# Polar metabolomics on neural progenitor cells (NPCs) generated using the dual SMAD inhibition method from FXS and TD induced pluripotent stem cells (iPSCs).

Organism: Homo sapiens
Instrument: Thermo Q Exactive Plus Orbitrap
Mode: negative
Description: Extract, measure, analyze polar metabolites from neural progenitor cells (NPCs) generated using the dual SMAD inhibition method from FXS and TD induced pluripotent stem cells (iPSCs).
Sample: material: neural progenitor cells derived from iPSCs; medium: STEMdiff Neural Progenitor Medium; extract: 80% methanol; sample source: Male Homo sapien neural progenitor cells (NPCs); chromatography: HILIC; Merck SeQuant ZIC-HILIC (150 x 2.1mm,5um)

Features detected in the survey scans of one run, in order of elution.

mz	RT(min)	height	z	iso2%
224.068	4.66	1.7e5	-	-
195.088	4.66	1.7e5	-	-
231.063	4.66	1.6e5	-	-
254.080	4.66	1.6e5	-	-
283.095	4.66	1.6e5	-	-
223.083	4.66	1.5e5	-	-
295.131	4.66	1.4e5	-	-
295.106	4.66	1.4e5	-	-
233.079	4.66	1.4e5	-	-
297.111	4.66	1.4e5	-	-
242.116	4.66	1.4e5	-	-
228.100	4.66	1.4e5	-	-
246.063	4.66	1.3e5	-	-
287.126	4.66	1.3e5	-	-
312.122	4.66	1.3e5	-	-
188.093	4.68	6.5e5	-	-
234.099	4.68	2.6e5	-	-
236.094	4.68	1.7e5	-	-
290.116	4.68	1.4e5	1	-
236.078	4.71	1.3e5	-	-
117.020	4.73	8.3e5	-	-
132.029	4.73	3.6e5	-	-
164.057	4.73	3.1e5	-	-
168.077	4.73	2.8e5	-	-
106.037	4.73	2.6e5	-	-
108.027	4.73	2.4e5	-	-
80.024	4.73	2.0e5	-	-
126.066	4.73	1.6e5	-	-
132.019	4.75	9.4e5	-	-
162.077	4.75	8.6e5	-	-
94.028	4.75	6.8e5	-	-
218.068	4.75	5.9e5	-	-
223.073	4.75	5.4e5	-	-
227.105	4.75	4.9e5	-	-
73.015	4.75	4.5e5	-	-
266.116	4.75	3.8e5	-	-
137.071	4.75	3.7e5	-	-
206.068	4.75	3.0e5	-	-
171.138	4.75	2.9e5	-	-
176.093	4.75	2.8e5	-	-
178.017	4.75	2.7e5	-	-
190.080	4.75	2.6e5	-	-
83.032	4.75	2.6e5	-	-
239.068	4.75	2.6e5	-	-
273.111	4.75	2.6e5	-	-
268.095	4.75	2.6e5	-	-
103.029	4.75	2.5e5	-	-
163.050	4.75	2.3e5	-	-
243.063	4.75	2.3e5	-	-
229.073	4.75	2.1e5	-	-
242.068	4.75	2.1e5	-	-
285.111	4.75	2.1e5	-	-
201.041	4.75	2.1e5	-	-
326.125	4.75	2.0e5	-	-
261.110	4.75	1.8e5	-	-
174.049	4.75	1.7e5	-	-
142.061	4.75	1.7e5	-	-
298.106	4.75	1.7e5	-	-
256.120	4.75	1.7e5	-	-
157.086	4.75	1.6e5	-	-
271.131	4.75	1.6e5	-	-
233.104	4.75	1.6e5	-	-
229.109	4.75	1.5e5	-	-
208.072	4.75	1.5e5	-	-
247.095	4.75	1.4e5	-	-
93.019	4.75	1.4e5	-	-
238.093	4.75	1.3e5	-	-
314.137	4.75	1.2e5	-	-
195.052	4.78	2.7e5	-	-
199.081	4.78	2.7e5	-	-
191.019	4.78	2.1e5	-	-
174.086	4.78	1.7e5	-	-
408.141	4.78	1.3e5	-	-
170.996	4.80	3.8e5	-	-
82.048	4.80	2.2e5	-	-
178.025	4.80	1.6e5	-	-
269.079	4.80	1.5e5	-	-
110.036	4.80	1.5e5	-	-
221.154	4.80	1.4e5	-	-
323.138	4.80	1.3e5	-	-
147.044	4.82	4.2e5	-	-
258.921	4.82	3.4e5	-	-
167.056	4.82	2.9e5	-	-
91.021	4.82	2.6e5	-	-
180.066	4.82	2.6e5	-	-
204.064	4.82	2.2e5	-	-
351.133	4.85	7.1e5	1	-
188.082	4.85	2.3e5	-	-
142.050	4.85	1.8e5	-	-
185.111	4.85	1.7e5	-	-
171.102	4.85	1.6e5	-	-
222.062	4.85	1.3e5	-	-
76.987	4.87	5.3e5	-	-
338.037	4.87	4.8e5	1	6
93.027	4.87	2.7e5	-	-
72.008	4.87	2.3e5	-	-
94.036	4.87	1.9e5	-	-
209.067	4.87	1.9e5	-	-
102.018	4.87	1.9e5	-	-
233.068	4.87	1.6e5	-	-
